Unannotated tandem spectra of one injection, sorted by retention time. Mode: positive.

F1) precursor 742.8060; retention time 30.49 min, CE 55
>20%:
497.5461, 706.0457, 69.8788, 445.1043, 361.9792, 167.1810, 70.8835

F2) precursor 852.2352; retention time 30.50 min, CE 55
>20%:
310.6647, 366.9034, 140.8190, 236.9427

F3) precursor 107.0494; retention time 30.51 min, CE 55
>20%:
59.6421, 61.0856, 60.1810, 59.9131

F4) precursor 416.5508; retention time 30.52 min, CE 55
>20%:
229.1871, 361.0988, 203.8394, 322.6852, 59.8872, 72.0310

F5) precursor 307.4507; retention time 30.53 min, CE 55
>20%:
207.1820, 93.9689, 156.8465, 254.3021

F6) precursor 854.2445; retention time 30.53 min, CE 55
>20%:
72.7202, 71.0587, 76.2241, 85.1701, 78.9818, 63.3670

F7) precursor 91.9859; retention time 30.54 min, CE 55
>20%:
60.7807, 68.3080

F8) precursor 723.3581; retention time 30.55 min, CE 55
>20%:
173.9585, 536.5115, 80.0214, 54.0229, 61.0244

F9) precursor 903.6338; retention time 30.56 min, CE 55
>20%:
802.9165, 787.8551, 732.2611, 262.1128, 125.1246, 108.9603

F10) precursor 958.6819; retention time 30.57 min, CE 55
>20%:
934.2180, 475.5269, 100.3184, 72.6270, 66.7163

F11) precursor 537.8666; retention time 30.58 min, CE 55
>20%:
222.0154, 141.0674, 85.0505, 101.0784

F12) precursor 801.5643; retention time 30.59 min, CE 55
>20%:
330.2843, 78.7239, 185.2678, 208.3989, 192.9076, 119.0892, 132.2705, 82.8438, 257.6927, 74.6836

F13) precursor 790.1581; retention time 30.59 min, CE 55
>20%:
630.7924, 710.1937, 586.3091, 351.2314, 57.0827

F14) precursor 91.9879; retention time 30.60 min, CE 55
>20%:
60.0280, 75.7621, 64.9178

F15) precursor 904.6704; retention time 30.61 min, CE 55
>20%:
448.1342, 812.5166, 619.8099, 254.0969, 303.2121, 85.9424

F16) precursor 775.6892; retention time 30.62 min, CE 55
>20%:
269.2304, 246.9317, 200.2031, 76.0558

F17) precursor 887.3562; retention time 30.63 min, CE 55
>20%:
796.5068, 586.3769, 282.8327, 464.2792, 354.7281, 308.3630, 71.0740

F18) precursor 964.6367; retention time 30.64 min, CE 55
>20%:
109.1313, 136.6980, 493.6119, 105.8731, 131.0125

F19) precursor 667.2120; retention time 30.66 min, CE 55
>20%:
94.1078, 217.4925, 158.3949, 195.8656, 128.3945, 61.5358, 108.7617, 56.1749

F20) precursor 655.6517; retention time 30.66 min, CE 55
>20%:
536.4233, 226.1821, 176.8957, 332.8328, 157.8010, 77.0936

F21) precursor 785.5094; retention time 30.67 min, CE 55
>20%:
295.2283, 251.4826, 435.1459, 91.3976, 145.5042, 383.6243

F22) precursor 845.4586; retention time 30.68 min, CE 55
>20%:
737.3317, 64.8533, 112.9782, 110.2759, 130.0437, 70.7344

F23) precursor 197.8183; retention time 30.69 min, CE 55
>20%:
60.6707, 156.4148, 167.8165, 181.6412, 61.1792, 53.6714, 53.4145, 59.3665

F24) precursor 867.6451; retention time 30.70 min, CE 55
>20%:
326.3823, 719.0368, 609.0239, 215.1612, 187.8761, 150.1826, 73.8923

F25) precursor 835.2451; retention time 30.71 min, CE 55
>20%:
616.1298, 218.6906, 245.6986, 206.0796, 63.4027

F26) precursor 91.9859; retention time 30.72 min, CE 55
>20%:
83.5883, 57.3180, 89.3553, 53.9429, 52.9854

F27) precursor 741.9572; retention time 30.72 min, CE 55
>20%:
280.1483, 241.7822, 353.7048, 149.1957, 301.2680

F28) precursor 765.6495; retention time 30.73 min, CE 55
>20%:
263.0257, 96.9368, 89.0079, 61.9769

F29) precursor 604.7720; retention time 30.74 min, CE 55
>20%:
160.3943, 66.2590, 222.0041, 470.9448, 108.5413, 104.1165, 445.5948, 188.4942, 105.6153, 65.8764, 147.5153, 96.3594, 58.4434

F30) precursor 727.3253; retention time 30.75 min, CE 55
>20%:
196.1803, 95.0284, 261.2046, 175.1189

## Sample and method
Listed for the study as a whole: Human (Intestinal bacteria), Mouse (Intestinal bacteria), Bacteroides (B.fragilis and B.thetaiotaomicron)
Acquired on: Thermo Q-Exactive HF
Method: Fmoc-derivatization-LC-HRMS
Treatment: 13C-labelled inulin tracer
Material: culture medium supernatant
Time: 24 h
Data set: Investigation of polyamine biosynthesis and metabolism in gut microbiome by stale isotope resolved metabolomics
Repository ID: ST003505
